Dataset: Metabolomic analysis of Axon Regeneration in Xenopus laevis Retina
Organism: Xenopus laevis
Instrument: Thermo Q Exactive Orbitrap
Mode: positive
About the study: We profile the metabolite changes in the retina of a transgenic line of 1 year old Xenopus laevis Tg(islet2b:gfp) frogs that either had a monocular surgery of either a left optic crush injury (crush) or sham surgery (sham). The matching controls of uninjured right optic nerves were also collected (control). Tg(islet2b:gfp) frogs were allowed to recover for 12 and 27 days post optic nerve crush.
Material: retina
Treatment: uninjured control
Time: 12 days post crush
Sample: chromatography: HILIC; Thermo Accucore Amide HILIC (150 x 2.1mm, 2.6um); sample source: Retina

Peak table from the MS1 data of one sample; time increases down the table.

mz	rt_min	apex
81.045	0.50	1.3e6
116.107	0.50	1.2e6
118.086	0.50	1.2e6
240.180	0.50	1.1e6
196.206	0.50	1.1e6
597.339	0.50	1.1e6
279.083	0.50	1.1e6
119.118	0.50	1.0e6
123.079	0.50	1.0e6
318.278	0.50	9.5e5
631.300	0.50	9.4e5
106.065	0.50	9.0e5
215.125	0.50	8.4e5
708.488	0.50	8.1e5
182.190	0.50	8.0e5
100.112	0.50	7.9e5
284.339	0.50	7.8e5
520.332	0.50	7.7e5
320.289	0.50	7.6e5
242.284	0.50	7.6e5
312.289	0.50	7.6e5
336.273	0.50	7.3e5
533.387	0.50	7.2e5
405.052	0.50	7.1e5
132.003	0.50	7.0e5
611.374	0.50	7.0e5
94.066	0.50	6.9e5
742.449	0.50	6.8e5
568.341	0.50	6.8e5
483.247	0.50	6.6e5
296.242	0.50	6.6e5
437.235	0.50	6.5e5
108.081	0.50	6.4e5
368.424	0.50	6.4e5
495.089	0.50	6.3e5
308.242	0.50	6.3e5
208.118	0.50	6.3e5
449.286	0.50	6.3e5
153.138	0.50	6.1e5
270.279	0.50	6.1e5
101.108	0.50	6.0e5
314.305	0.50	6.0e5
348.325	0.50	5.8e5
205.191	0.50	5.8e5
509.286	0.50	5.7e5
319.295	0.50	5.7e5
71.074	0.50	5.7e5
571.299	0.50	5.6e5
655.400	0.50	5.6e5
481.261	0.50	5.4e5
111.092	0.50	5.3e5
195.122	0.50	5.2e5
233.078	0.50	5.1e5
169.160	0.50	5.0e5
173.078	0.50	4.7e5
188.164	0.50	4.7e5
338.260	0.50	4.6e5
81.988	0.50	4.6e5
193.181	0.50	4.6e5
268.211	0.50	4.6e5
146.019	0.50	4.5e5
343.339	0.50	4.4e5
330.315	0.50	4.4e5
479.095	0.50	4.4e5
550.349	0.50	4.2e5
511.084	0.50	4.1e5
97.076	0.50	3.8e5
342.101	0.50	3.7e5
114.128	0.50	3.7e5
90.092	0.50	3.7e5
338.149	0.50	3.7e5
270.315	0.50	3.6e5
374.341	0.50	3.5e5
433.282	0.50	3.5e5
462.297	0.50	3.5e5
372.095	0.50	3.5e5
298.346	0.50	3.4e5
250.201	0.50	3.3e5
528.277	0.50	3.3e5
155.154	0.50	3.3e5
659.351	0.50	3.3e5
258.278	0.50	3.3e5
265.084	0.50	3.1e5
158.154	0.50	3.1e5
82.053	0.50	2.9e5
546.399	0.50	2.9e5
499.221	0.50	2.9e5
71.082	0.50	2.9e5
322.134	0.50	2.8e5
136.112	0.50	2.8e5
148.097	0.50	2.8e5
590.425	0.50	2.7e5
594.375	0.50	2.7e5
400.305	0.50	2.7e5
306.160	0.50	2.7e5
172.133	0.50	2.6e5
262.134	0.50	2.6e5
254.284	0.50	2.6e5
608.384	0.50	2.5e5
460.310	0.50	2.5e5
222.170	0.50	2.4e5
126.128	0.50	2.4e5
347.130	0.50	2.3e5
391.193	0.50	2.3e5
407.049	0.50	2.1e5
686.394	0.50	2.1e5
176.143	0.50	2.1e5
622.441	0.50	2.0e5
293.045	0.50	2.0e5
701.423	0.50	2.0e5
460.275	0.50	2.0e5
229.272	0.50	2.0e5
117.102	0.50	1.9e5
114.066	0.50	1.8e5
355.151	0.50	1.8e5
561.418	0.50	1.8e5
474.291	0.50	1.8e5
438.378	0.50	1.8e5
638.401	0.50	1.7e5
556.441	0.50	1.7e5
284.458	0.50	1.7e5
366.160	0.50	1.7e5
657.396	0.50	1.7e5
666.467	0.50	1.6e5
339.120	0.50	1.6e5
380.177	0.50	1.6e5
639.405	0.50	1.6e5
106.086	0.50	1.6e5
340.357	0.50	1.5e5
441.176	0.50	1.5e5
525.319	0.50	1.4e5
212.200	0.50	1.4e5
340.257	0.50	1.4e5
278.232	0.50	1.4e5
468.388	0.50	1.3e5
283.174	0.50	1.3e5
181.170	0.50	1.2e5
328.232	0.66	2.1e6
331.209	0.66	2.0e6
228.268	0.66	2.0e6
69.045	0.66	1.8e6
196.206	0.66	1.8e6
371.092	0.66	1.7e6
240.180	0.66	1.7e6
95.061	0.66	1.7e6
393.209	0.66	1.6e6
326.377	0.66	1.4e6
81.045	0.66	1.4e6
313.198	0.66	1.4e6
493.313	0.66	1.4e6
409.183	0.66	1.4e6
215.125	0.66	1.4e6
153.139	0.66	1.3e6
476.306	0.66	1.3e6
318.279	0.66	1.3e6
130.159	0.66	1.3e6
195.123	0.66	1.3e6
182.190	0.66	1.3e6
597.339	0.66	1.2e6
251.185	0.66	1.2e6
127.123	0.66	1.2e6
106.065	0.66	1.2e6
141.139	0.66	1.2e6
242.284	0.66	1.1e6
123.079	0.66	1.1e6
89.116	0.66	1.1e6
340.321	0.66	1.1e6
129.139	0.66	1.1e6
100.112	0.66	1.0e6
631.300	0.66	1.0e6
675.327	0.66	1.0e6
312.289	0.66	1.0e6
150.128	0.66	1.0e6
208.118	0.66	1.0e6
146.980	0.66	1.0e6
114.128	0.66	9.7e5
453.209	0.66	9.5e5
270.279	0.66	9.4e5
104.110	0.66	9.3e5
449.287	0.66	9.1e5
372.258	0.66	9.0e5
537.339	0.66	9.0e5
483.248	0.66	7.9e5
233.078	0.66	7.8e5
368.424	0.66	7.4e5
111.092	0.66	7.4e5
366.292	0.66	7.4e5
543.248	0.66	7.1e5
338.260	0.66	6.8e5
581.365	0.66	6.8e5
313.321	0.66	6.7e5
91.055	0.66	6.7e5
330.315	0.66	6.7e5
188.164	0.66	6.4e5
568.341	0.66	6.3e5
416.285	0.66	5.8e5
255.156	0.66	5.7e5
155.154	0.66	5.7e5
374.341	0.66	5.4e5
523.322	0.66	4.8e5
172.169	0.66	4.6e5
258.279	0.66	4.1e5
633.297	0.66	3.6e5
169.170	0.66	3.2e5
222.170	0.66	3.2e5
460.311	0.66	2.7e5
521.335	0.66	1.8e5
441.176	0.66	1.8e5
613.371	0.66	1.8e5
91.054	0.66	1.8e5
512.415	0.66	1.7e5
526.431	0.66	1.6e5
460.276	0.66	1.6e5
365.157	0.67	1.6e6
553.313	0.67	1.2e6
321.130	0.67	1.2e6
414.336	0.67	1.0e6
641.365	0.67	1.0e6
296.294	0.67	1.0e6
212.149	0.67	9.7e5
527.274	0.67	9.5e5
336.274	0.67	9.1e5
387.086	0.67	8.7e5
368.352	0.67	8.0e5
348.325	0.67	7.8e5
173.078	0.67	7.7e5
742.449	0.67	7.7e5
495.090	0.67	7.3e5
405.053	0.67	7.0e5
719.352	0.67	6.9e5
239.148	0.67	6.8e5
320.294	0.67	6.6e5
506.323	0.67	6.2e5
270.315	0.67	6.2e5
314.305	0.67	5.8e5
615.326	0.67	5.6e5
524.315	0.67	5.2e5
350.166	0.67	5.0e5
462.297	0.67	4.8e5
752.514	0.67	4.7e5
312.362	0.67	4.0e5
428.336	0.67	3.8e5
354.284	0.67	3.7e5
121.974	0.67	3.4e5
250.201	0.67	3.2e5
347.130	0.67	2.8e5
654.397	0.71	1.9e6
664.462	0.71	1.8e6
361.365	0.71	1.8e6
698.423	0.71	1.6e6
472.362	0.71	1.5e6
296.243	0.71	1.4e6
320.289	0.71	1.4e6
308.243	0.71	1.3e6
587.274	0.71	1.2e6
478.292	0.71	1.1e6
444.331	0.71	1.1e6
708.488	0.71	1.1e6
516.388	0.71	9.6e5
520.332	0.71	9.5e5
437.235	0.71	9.2e5
268.211	0.71	8.7e5
571.300	0.71	8.5e5
345.230	0.71	8.3e5
87.704	0.71	8.2e5
115.123	0.71	7.8e5
685.391	0.71	7.7e5
786.474	0.71	7.7e5
509.287	0.71	7.6e5
481.261	0.71	7.3e5
285.289	0.71	7.1e5
497.235	0.71	6.9e5
511.084	0.71	6.8e5
625.391	0.71	6.7e5
550.349	0.71	6.2e5
659.352	0.71	5.4e5
729.417	0.71	5.2e5
434.266	0.71	5.2e5
326.253	0.71	5.1e5
425.286	0.71	5.0e5
590.424	0.71	5.0e5
301.204	0.71	4.8e5
81.988	0.71	4.7e5
228.232	0.71	4.6e5
598.342	0.71	4.5e5
536.364	0.71	4.4e5
87.702	0.71	4.4e5
71.082	0.71	4.3e5
87.700	0.71	4.2e5
485.244	0.71	4.1e5
753.517	0.71	4.0e5
140.068	0.71	4.0e5
87.703	0.71	3.8e5
82.053	0.71	3.7e5
474.291	0.71	3.6e5
546.399	0.71	3.6e5
280.190	0.71	3.5e5
669.417	0.71	3.5e5
317.048	0.71	3.1e5
380.176	0.71	3.0e5
91.862	0.71	2.7e5
482.404	0.78	3.1e5
483.164	0.87	2.1e6
105.111	0.87	2.0e6
113.107	0.87	1.9e6
429.372	0.87	1.9e6
300.325	0.87	1.7e6
324.150	0.87	1.7e6
167.154	0.87	1.6e6
393.285	0.87	1.6e6
421.316	0.87	1.5e6
305.156	0.87	1.5e6
360.361	0.87	1.5e6
349.182	0.87	1.3e6
300.201	0.87	1.3e6
532.383	0.87	1.3e6
79.990	0.87	1.2e6
460.268	0.87	1.1e6
203.175	0.87	1.0e6
261.130	0.87	1.0e6
233.201	0.87	9.5e5
118.123	0.87	9.5e5
277.113	0.87	9.3e5
393.208	0.87	8.5e5
476.305	0.87	8.3e5
342.336	0.87	8.2e5
438.378	0.87	8.2e5
282.315	0.87	8.1e5
337.145	0.87	7.8e5
217.104	0.87	7.6e5
299.120	0.87	7.4e5
664.461	0.87	6.9e5
365.156	0.87	6.5e5
493.312	0.87	6.4e5
132.102	0.87	6.1e5
537.338	0.87	6.1e5
346.309	0.87	6.0e5
478.292	0.87	5.9e5
437.234	0.87	5.9e5
432.237	0.87	5.6e5
587.273	0.87	5.5e5
119.118	0.87	5.5e5
394.352	0.87	5.3e5
597.338	0.87	5.1e5
326.377	0.87	5.1e5
87.092	0.87	5.0e5
228.268	0.87	4.9e5
410.347	0.87	4.7e5
449.286	0.87	4.6e5
219.094	0.87	4.5e5
155.144	0.87	4.4e5
414.335	0.87	4.3e5
321.130	0.87	4.3e5
631.299	0.87	4.1e5
342.101	0.87	4.0e5
313.320	0.87	4.0e5
318.278	0.87	4.0e5
461.347	0.87	4.0e5
564.357	0.87	4.0e5
429.318	0.87	3.9e5
160.133	0.87	3.8e5
553.312	0.87	3.8e5
409.182	0.87	3.8e5
399.249	0.87	3.8e5
621.439	0.87	3.8e5
567.347	0.87	3.8e5
453.208	0.87	3.7e5
116.107	0.87	3.7e5
398.240	0.87	3.7e5
611.373	0.87	3.6e5
424.362	0.87	3.5e5
568.340	0.87	3.5e5
340.320	0.87	3.5e5
301.074	0.87	3.4e5
489.360	0.87	3.3e5
348.325	0.87	3.3e5
320.288	0.87	3.2e5
368.351	0.87	3.2e5
742.449	0.87	3.2e5
655.399	0.87	3.2e5
625.391	0.87	3.2e5
509.286	0.87	3.2e5
81.045	0.87	3.1e5
685.391	0.87	3.0e5
615.325	0.87	3.0e5
708.509	0.87	3.0e5
380.336	0.87	3.0e5
641.364	0.87	3.0e5
270.278	0.87	2.9e5
285.327	0.87	2.8e5
405.052	0.87	2.8e5
277.104	0.87	2.7e5
366.320	0.87	2.7e5
144.982	0.87	2.7e5
557.178	0.87	2.6e5
132.003	0.87	2.6e5
141.138	0.87	2.6e5
314.304	0.87	2.6e5
118.086	0.87	2.5e5
285.289	0.87	2.5e5
